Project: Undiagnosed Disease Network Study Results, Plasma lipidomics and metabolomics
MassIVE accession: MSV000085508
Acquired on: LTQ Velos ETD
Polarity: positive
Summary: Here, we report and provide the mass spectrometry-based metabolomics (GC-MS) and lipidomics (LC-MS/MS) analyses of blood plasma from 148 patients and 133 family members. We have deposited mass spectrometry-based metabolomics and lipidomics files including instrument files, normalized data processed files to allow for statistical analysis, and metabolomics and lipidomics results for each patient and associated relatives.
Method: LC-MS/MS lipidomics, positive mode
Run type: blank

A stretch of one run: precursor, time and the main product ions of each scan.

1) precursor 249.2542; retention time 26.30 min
over 60%: m/z 132.0858
25 to 60%: m/z 118.0952
5 to 25%: m/z 231.1484
up to 5%: m/z 203.2391; 191.1118; 189.2056; 207.1618; 221.2579; 213.1287

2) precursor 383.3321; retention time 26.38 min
over 60%: m/z 365.2638
25 to 60%: m/z 327.0978
5 to 25%: m/z 323.2028; 253.2796; 295.2371; 247.1992; 157.1633; 163.1636; 347.2042; 239.2612

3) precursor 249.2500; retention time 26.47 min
over 60%: m/z 132.1050
25 to 60%: m/z 118.1191
5 to 25%: m/z 231.1572
up to 5%: m/z 221.1144; 189.0858; 207.1343; 203.2491; 232.1124; 191.0381; 161.1372

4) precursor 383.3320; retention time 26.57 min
over 60%: m/z 365.2531
25 to 60%: m/z 327.1103; 323.1357
5 to 25%: m/z 253.1471; 295.1236; 157.0620; 247.3115; 163.1860; 239.2315; 123.1404

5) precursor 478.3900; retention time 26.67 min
over 60%: m/z 461.3064; 460.4206
25 to 60%: m/z 443.2261
5 to 25%: m/z 419.1827; 418.3090; 459.4032; 420.2714; 433.5067; 391.2886; 393.1042

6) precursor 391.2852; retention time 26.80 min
over 60%: m/z 149.0375; 280.1453; 391.2908
25 to 60%: m/z 149.9816; 279.1554; 113.0958
5 to 25%: m/z 167.0918; 374.3125; 375.2059; 262.1001

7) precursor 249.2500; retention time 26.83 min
over 60%: m/z 132.1087
25 to 60%: m/z 118.1283
5 to 25%: m/z 231.1631
up to 5%: m/z 189.1318; 207.1826; 203.0665; 221.1502; 232.2052

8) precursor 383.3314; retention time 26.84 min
over 60%: m/z 383.3329
5 to 25%: m/z 365.2950; 327.1079
up to 5%: m/z 323.1830; 253.1647; 295.2253; 239.1556; 157.0947; 247.2879; 309.0904

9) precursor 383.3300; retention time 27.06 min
over 60%: m/z 365.3305
25 to 60%: m/z 327.1530
5 to 25%: m/z 323.1891; 253.2103; 157.1051; 295.2000; 366.2518; 337.2895; 163.1048; 137.0852

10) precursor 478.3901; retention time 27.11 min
over 60%: m/z 461.3196; 460.3934
25 to 60%: m/z 418.2836; 443.3358; 419.2437
5 to 25%: m/z 421.1787; 459.4287; 442.4438; 393.2231; 437.2469

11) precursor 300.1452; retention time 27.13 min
over 60%: m/z 283.1795; 282.2266
25 to 60%: m/z 199.1248; 200.1547
5 to 25%: m/z 240.2710; 258.1360; 264.1096; 225.1228; 226.2473; 265.1209

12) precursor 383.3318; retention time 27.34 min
over 60%: m/z 365.3564
25 to 60%: m/z 327.1159
5 to 25%: m/z 323.2090; 253.2382; 295.2109; 157.1777; 163.1808; 347.2856; 325.2847; 247.2362

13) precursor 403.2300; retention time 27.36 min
over 60%: m/z 283.2644
5 to 25%: m/z 284.2678; 384.2296
up to 5%: m/z 385.2339; 311.2946; 313.3018; 312.2982

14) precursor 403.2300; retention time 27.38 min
over 60%: m/z 283.2817; 329.1150
25 to 60%: m/z 385.3346; 284.2933
5 to 25%: m/z 384.3065; 361.2283; 343.1626; 386.2975
up to 5%: m/z 367.3099; 345.1977

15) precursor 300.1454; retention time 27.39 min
over 60%: m/z 283.2318; 282.3218
25 to 60%: m/z 200.1177; 199.0998
5 to 25%: m/z 240.2502; 254.2487; 258.2554; 225.2639; 265.2143; 244.2406

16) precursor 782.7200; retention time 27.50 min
over 60%: m/z 509.5151; 523.5377; 537.5344
25 to 60%: m/z 763.9233
5 to 25%: m/z 764.8957; 551.5684; 495.4865; 565.5633
up to 5%: m/z 481.5244; 538.2053

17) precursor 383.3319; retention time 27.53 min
over 60%: m/z 383.3357
5 to 25%: m/z 365.3040
up to 5%: m/z 327.0780; 323.1522; 253.1241; 157.1087; 295.1472; 247.2760; 163.1424; 239.1416

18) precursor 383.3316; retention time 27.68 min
over 60%: m/z 365.2905
25 to 60%: m/z 327.1116
5 to 25%: m/z 323.2976; 253.1888; 247.2854; 157.1417; 295.2048; 337.1871; 325.2617; 123.0898

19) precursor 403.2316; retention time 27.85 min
over 60%: m/z 283.2642
5 to 25%: m/z 284.2677; 384.2295
up to 5%: m/z 385.2339; 313.3027

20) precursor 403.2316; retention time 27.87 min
over 60%: m/z 283.2755
25 to 60%: m/z 329.1263; 284.2789; 385.2780
5 to 25%: m/z 384.3411; 386.2708; 361.2442; 343.1391
up to 5%: m/z 367.1030; 273.1409

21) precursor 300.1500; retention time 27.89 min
over 60%: m/z 282.1230; 283.1537
25 to 60%: m/z 199.1398; 200.0850
5 to 25%: m/z 240.1300; 264.2415; 256.1980; 258.1792; 242.1828; 244.2874

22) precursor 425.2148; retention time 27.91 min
over 60%: m/z 365.2043; 407.2878
25 to 60%: m/z 408.3468
5 to 25%: m/z 367.1729; 406.3534; 337.1238; 295.1562; 366.1876; 383.2580; 389.2132

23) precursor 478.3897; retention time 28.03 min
over 60%: m/z 460.4299; 461.3103
25 to 60%: m/z 418.2432; 443.2128; 459.3914; 419.1717
5 to 25%: m/z 421.1883; 420.2332; 391.2608; 417.3653

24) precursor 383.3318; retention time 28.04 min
over 60%: m/z 365.2897
25 to 60%: m/z 327.1326
5 to 25%: m/z 323.1716; 247.2726; 253.1880; 157.1979; 163.1905; 295.1711; 337.2357; 325.1974

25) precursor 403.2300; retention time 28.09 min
over 60%: m/z 283.2645
5 to 25%: m/z 284.2680; 384.2299
up to 5%: m/z 385.2338

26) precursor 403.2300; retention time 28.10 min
over 60%: m/z 283.3273
25 to 60%: m/z 329.1529; 284.2966
5 to 25%: m/z 385.3295; 384.4109; 386.1881; 361.3337; 343.1703
up to 5%: m/z 345.2546; 273.1411

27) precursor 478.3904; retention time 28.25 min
over 60%: m/z 478.3847; 461.3106
25 to 60%: m/z 460.4192
5 to 25%: m/z 443.3467; 418.1649; 419.3391; 421.2410; 420.2839; 459.4116; 393.0564

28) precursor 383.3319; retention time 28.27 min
over 60%: m/z 365.3098
5 to 25%: m/z 327.1164; 323.3227; 253.2783; 157.1371; 295.1821; 163.2032; 366.3650; 123.1385; 239.1761

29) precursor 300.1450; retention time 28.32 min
over 60%: m/z 282.1501; 283.2679
25 to 60%: m/z 199.0320; 200.0596
5 to 25%: m/z 240.2383; 258.1381; 254.2115; 264.2609; 258.9242; 242.1531

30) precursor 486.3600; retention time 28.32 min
over 60%: m/z 102.1284; 259.8626; 283.2696; 323.1506; 93.0920; 123.0407; 468.1876; 361.1875; 117.8906; 422.8520

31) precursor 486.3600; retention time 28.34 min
over 60%: m/z 399.2672
25 to 60%: m/z 469.3275; 468.3905
5 to 25%: m/z 426.2275; 428.3146; 401.2766; 451.3488; 441.3380; 440.4167; 398.4477

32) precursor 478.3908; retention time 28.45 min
over 60%: m/z 461.2720; 460.2874
25 to 60%: m/z 419.2086
5 to 25%: m/z 420.1631; 418.2351; 421.1520; 443.3036; 393.1253; 442.3351; 348.2836

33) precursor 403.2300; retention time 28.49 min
over 60%: m/z 283.2643
5 to 25%: m/z 284.2677; 384.2296
up to 5%: m/z 385.2336; 311.2937

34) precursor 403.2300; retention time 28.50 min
over 60%: m/z 283.2869
25 to 60%: m/z 329.0958; 284.2383
5 to 25%: m/z 385.2588; 384.2726
up to 5%: m/z 386.1996; 361.1295; 343.2370; 345.1185; 367.3281

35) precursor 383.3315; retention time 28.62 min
over 60%: m/z 365.2614
5 to 25%: m/z 323.2563; 327.0764; 295.1587; 253.0862; 157.1109; 163.1494; 325.1423; 247.3078; 337.3182

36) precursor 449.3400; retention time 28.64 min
over 60%: m/z 449.3412
25 to 60%: m/z 431.2583
5 to 25%: m/z 389.1117; 335.1349; 391.1965; 432.2707; 405.2991; 361.2642
up to 5%: m/z 291.2007; 290.1259

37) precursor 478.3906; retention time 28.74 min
over 60%: m/z 461.3871; 460.4138
25 to 60%: m/z 421.2272; 418.4320; 443.2787; 420.1971; 419.2346; 393.1228
5 to 25%: m/z 459.6674; 417.4863

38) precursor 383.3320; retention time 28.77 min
over 60%: m/z 365.3077
5 to 25%: m/z 323.1663; 327.1655; 253.1691; 295.2484; 157.0904; 366.1709; 325.2679; 239.1928; 163.1825

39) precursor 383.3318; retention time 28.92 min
over 60%: m/z 365.2924
25 to 60%: m/z 327.1174
5 to 25%: m/z 323.2140; 253.1781; 295.0962; 247.2698; 325.2671; 157.1803; 309.2707; 163.1697

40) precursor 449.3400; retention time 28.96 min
over 60%: m/z 431.3628
25 to 60%: m/z 389.2268; 335.1779; 391.1852
5 to 25%: m/z 432.2760; 361.1582; 291.1900; 405.3237; 290.2109; 369.3557

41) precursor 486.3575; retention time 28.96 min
over 60%: m/z 283.2651
25 to 60%: m/z 174.8631; 484.0567; 279.6906; 157.0357; 311.3008; 211.0991; 351.1886; 365.1610; 100.0119

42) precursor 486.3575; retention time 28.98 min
over 60%: m/z 399.2514
25 to 60%: m/z 468.2432; 469.2683
5 to 25%: m/z 426.2380; 428.2694; 451.3037; 401.1153; 255.2855; 427.0772; 477.2184

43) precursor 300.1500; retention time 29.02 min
over 60%: m/z 282.1586; 283.1308
25 to 60%: m/z 200.0767; 199.1876; 254.1350
5 to 25%: m/z 240.1686; 258.1687; 243.3045; 265.2042; 239.2197

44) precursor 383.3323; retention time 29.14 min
over 60%: m/z 365.2390
5 to 25%: m/z 327.0894; 323.1937; 253.2237; 295.1882; 325.1330; 157.0899; 163.1225; 347.1844; 301.2060

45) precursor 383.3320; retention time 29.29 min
over 60%: m/z 365.2533
5 to 25%: m/z 327.2068; 323.2697; 253.1175; 295.1471; 247.2510; 157.0859; 325.1644; 239.2686; 301.2485

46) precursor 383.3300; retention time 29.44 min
over 60%: m/z 365.2647
25 to 60%: m/z 323.1191; 327.1011
5 to 25%: m/z 253.1766; 295.2739; 325.2257; 301.2428; 239.2249; 337.2224; 163.1690

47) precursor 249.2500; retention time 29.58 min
over 60%: m/z 132.1339
25 to 60%: m/z 118.1197
5 to 25%: m/z 231.1695
up to 5%: m/z 207.2006; 189.2000; 203.1389; 175.2245; 161.1803; 191.2000; 187.2330

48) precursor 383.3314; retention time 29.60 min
over 60%: m/z 365.3317
5 to 25%: m/z 295.1422; 327.0762; 253.1181; 323.2446; 247.2455; 157.1585; 309.1150; 301.2312; 366.2093

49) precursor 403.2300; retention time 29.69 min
over 60%: m/z 283.2643
5 to 25%: m/z 284.2678
up to 5%: m/z 384.2297; 313.3019; 385.2318

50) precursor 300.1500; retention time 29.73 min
over 60%: m/z 283.1452; 282.1266
25 to 60%: m/z 199.0550; 200.0979
5 to 25%: m/z 240.1742; 254.2458; 258.2158; 264.1472; 255.2965; 256.1809

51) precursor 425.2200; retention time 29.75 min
over 60%: m/z 365.2216
25 to 60%: m/z 407.2803
5 to 25%: m/z 408.3420; 295.2556; 367.2321; 337.2894; 406.3558; 281.1936; 389.3102; 343.2130

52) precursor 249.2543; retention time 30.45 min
over 60%: m/z 132.1182
25 to 60%: m/z 118.1342
5 to 25%: m/z 231.1697
up to 5%: m/z 189.0425; 203.1167; 207.1926; 205.1396; 221.2089; 213.0739

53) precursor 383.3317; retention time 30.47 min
over 60%: m/z 365.2780
25 to 60%: m/z 323.1616
5 to 25%: m/z 327.1705; 253.1266; 325.2276; 295.2062; 247.2670; 301.2649; 157.0913; 347.3554

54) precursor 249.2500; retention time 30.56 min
over 60%: m/z 132.0828
25 to 60%: m/z 118.1061
5 to 25%: m/z 231.1105
up to 5%: m/z 189.1152; 203.1033; 221.2404; 207.1894

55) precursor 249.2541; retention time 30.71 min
over 60%: m/z 132.1154
25 to 60%: m/z 118.1115
5 to 25%: m/z 231.1757
up to 5%: m/z 207.1932; 203.1521; 189.1577; 191.1411; 213.1712; 221.2055; 205.1412

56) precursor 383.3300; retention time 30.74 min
over 60%: m/z 383.3314
5 to 25%: m/z 365.2626
up to 5%: m/z 327.0932; 323.1491; 253.1416; 295.1629; 157.0797; 247.1909; 325.1587; 301.2989

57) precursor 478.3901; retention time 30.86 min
over 60%: m/z 478.3857; 461.2431
25 to 60%: m/z 460.3825; 459.6749
5 to 25%: m/z 419.1479; 418.2505; 443.2137; 421.1996; 420.1957; 433.1800

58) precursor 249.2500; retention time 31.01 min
over 60%: m/z 132.1260
25 to 60%: m/z 118.1246
5 to 25%: m/z 231.1420
up to 5%: m/z 189.0752; 207.2020; 203.1444; 191.1706; 161.1280; 205.1321

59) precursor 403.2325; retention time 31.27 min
over 60%: m/z 283.2953
25 to 60%: m/z 329.1409; 284.2711
5 to 25%: m/z 385.2935
up to 5%: m/z 343.1505; 384.4084; 386.3245; 273.0523; 361.1999; 284.8780

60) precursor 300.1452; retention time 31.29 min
over 60%: m/z 300.1449
5 to 25%: m/z 283.1169; 282.1048; 199.0771; 240.1047; 200.1093; 254.2107
up to 5%: m/z 258.0815; 242.1084; 258.9825

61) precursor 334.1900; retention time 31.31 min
over 60%: m/z 316.1311; 215.0930; 317.1490
25 to 60%: m/z 274.1633; 203.2354
5 to 25%: m/z 276.1193; 299.2886; 293.0001; 298.1742; 99.1206

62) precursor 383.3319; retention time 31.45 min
over 60%: m/z 365.2938
25 to 60%: m/z 327.0897
5 to 25%: m/z 323.1692; 295.2144; 253.0854; 157.0528; 163.1294; 301.2193; 239.1086; 123.0191

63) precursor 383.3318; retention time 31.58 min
over 60%: m/z 365.3088
25 to 60%: m/z 327.1142; 323.2269; 253.1413
5 to 25%: m/z 295.1404; 247.2287; 157.0891; 301.2876; 337.1787; 163.1178

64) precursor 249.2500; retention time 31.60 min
over 60%: m/z 132.1298
25 to 60%: m/z 118.0911
5 to 25%: m/z 231.1601
up to 5%: m/z 207.1606; 203.1539; 189.0838; 191.1067

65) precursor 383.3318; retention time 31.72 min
over 60%: m/z 365.2675
25 to 60%: m/z 327.0842; 323.1812
5 to 25%: m/z 253.1035; 295.2166; 247.1971; 157.1225; 325.1899; 271.1285; 347.1317

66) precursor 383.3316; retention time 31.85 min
over 60%: m/z 365.2480
25 to 60%: m/z 327.1115; 323.2201
5 to 25%: m/z 253.1627; 295.1402; 157.0620; 309.2348; 325.2103; 163.1122; 247.2378

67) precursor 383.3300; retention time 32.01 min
over 60%: m/z 365.2444
5 to 25%: m/z 323.1273; 327.1042; 253.1308; 247.2177; 157.1574; 295.1466; 301.2521; 325.2192; 123.0152

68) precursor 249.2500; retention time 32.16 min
over 60%: m/z 132.0976
25 to 60%: m/z 118.0901
5 to 25%: m/z 231.1437
up to 5%: m/z 207.1478; 203.1353; 189.0056; 191.1049; 232.2305; 221.1494

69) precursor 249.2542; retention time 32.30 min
over 60%: m/z 132.1113
25 to 60%: m/z 118.1291
5 to 25%: m/z 231.1533
up to 5%: m/z 207.1009; 189.1098; 191.1423; 203.1190; 221.2281

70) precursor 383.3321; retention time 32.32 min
over 60%: m/z 383.3275
5 to 25%: m/z 365.2789
up to 5%: m/z 327.0534; 323.1636; 253.1633; 295.0931; 247.2069; 239.2370; 157.1615; 309.1651

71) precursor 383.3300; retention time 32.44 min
over 60%: m/z 365.3020
5 to 25%: m/z 327.1252; 323.1825; 253.1696; 295.1040; 325.1547; 247.2415; 157.0883; 251.1643; 341.1877

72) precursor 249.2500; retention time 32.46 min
over 60%: m/z 132.1117
25 to 60%: m/z 118.1248
5 to 25%: m/z 231.1810
up to 5%: m/z 203.0821; 207.0758; 189.1599; 205.0631; 123.1477

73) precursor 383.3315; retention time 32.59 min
over 60%: m/z 365.2830
5 to 25%: m/z 323.2672; 327.1108; 253.0490; 295.1322; 157.1620; 325.3241; 247.2805; 301.2424; 309.2135

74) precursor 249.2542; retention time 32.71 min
over 60%: m/z 132.1145
25 to 60%: m/z 118.1128
5 to 25%: m/z 231.1476
up to 5%: m/z 207.1860; 203.1717; 189.0852; 221.1964; 205.0451; 191.0857

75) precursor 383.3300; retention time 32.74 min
over 60%: m/z 365.2913
5 to 25%: m/z 327.1007; 323.2230; 295.1509; 253.1577; 157.0746; 239.2471; 301.2883; 325.1794; 247.2729

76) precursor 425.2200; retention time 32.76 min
over 60%: m/z 365.1812
25 to 60%: m/z 407.2693
5 to 25%: m/z 408.2890; 367.0905; 337.1446; 295.1614; 406.4100; 237.0995; 351.2617; 389.3051

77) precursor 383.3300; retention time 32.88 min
over 60%: m/z 383.3245
5 to 25%: m/z 365.2610
up to 5%: m/z 323.1337; 327.0953; 253.1357; 295.1373; 157.1250; 325.1952; 337.2082; 247.2232

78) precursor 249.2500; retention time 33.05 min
over 60%: m/z 132.0989
25 to 60%: m/z 118.0932
5 to 25%: m/z 231.2032
up to 5%: m/z 189.0388; 207.1111; 203.2134; 191.1126; 205.0617; 221.2029; 161.1440

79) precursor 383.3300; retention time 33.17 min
over 60%: m/z 365.3188
25 to 60%: m/z 323.2282
5 to 25%: m/z 327.1432; 295.2025; 253.1073; 325.2514; 247.2686; 301.3121; 157.0988; 239.1707

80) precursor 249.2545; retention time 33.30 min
over 60%: m/z 132.1387
25 to 60%: m/z 118.1400
5 to 25%: m/z 231.1535
up to 5%: m/z 189.1815; 203.2304; 207.1533; 191.1721; 213.2479

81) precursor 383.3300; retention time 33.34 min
over 60%: m/z 383.3294
5 to 25%: m/z 365.2838
up to 5%: m/z 327.1034; 323.2466; 253.1840; 295.1982; 247.2763; 239.2155; 123.0959; 163.1470

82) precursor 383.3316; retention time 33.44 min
over 60%: m/z 365.3026
5 to 25%: m/z 327.1222; 323.2536; 253.1267; 295.1417; 157.1812; 123.1651; 239.2807; 325.2575; 137.1068

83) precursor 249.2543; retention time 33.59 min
over 60%: m/z 132.1089
25 to 60%: m/z 118.0973
5 to 25%: m/z 231.1026
up to 5%: m/z 189.0816; 207.2235; 205.0682; 221.1478; 187.1140

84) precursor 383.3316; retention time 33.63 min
over 60%: m/z 365.3069
25 to 60%: m/z 327.0927; 323.1325; 253.1158
5 to 25%: m/z 295.1470; 364.6883; 163.1768; 239.2093; 247.3048; 157.2066

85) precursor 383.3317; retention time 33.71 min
over 60%: m/z 365.2880
25 to 60%: m/z 327.1104
5 to 25%: m/z 323.2662; 253.1612; 295.1189; 301.2827; 325.2630; 163.1392; 157.0766; 337.3306

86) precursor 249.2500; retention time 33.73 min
over 60%: m/z 132.0619
25 to 60%: m/z 118.1096
5 to 25%: m/z 231.1155
up to 5%: m/z 207.1184; 189.0860; 221.1217; 203.1960; 191.0853

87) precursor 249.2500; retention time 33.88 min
over 60%: m/z 132.1460
25 to 60%: m/z 118.1460
5 to 25%: m/z 231.1916
up to 5%: m/z 207.0853; 203.2478; 191.2308; 189.1251; 205.2014

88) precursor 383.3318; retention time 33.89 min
over 60%: m/z 365.2586
25 to 60%: m/z 323.2191
5 to 25%: m/z 327.1740; 253.1284; 347.2256; 157.1032; 295.2587; 247.2338; 325.2184; 163.1618

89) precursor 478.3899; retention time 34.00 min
over 60%: m/z 461.2710; 460.4079
25 to 60%: m/z 419.2065; 418.2030; 443.2251; 393.1626; 459.5115; 421.1931
5 to 25%: m/z 420.2517; 442.4208

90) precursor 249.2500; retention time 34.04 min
over 60%: m/z 132.1171
25 to 60%: m/z 118.1118
5 to 25%: m/z 231.1249
up to 5%: m/z 189.1093; 203.1872; 207.1592; 191.2200; 221.0917
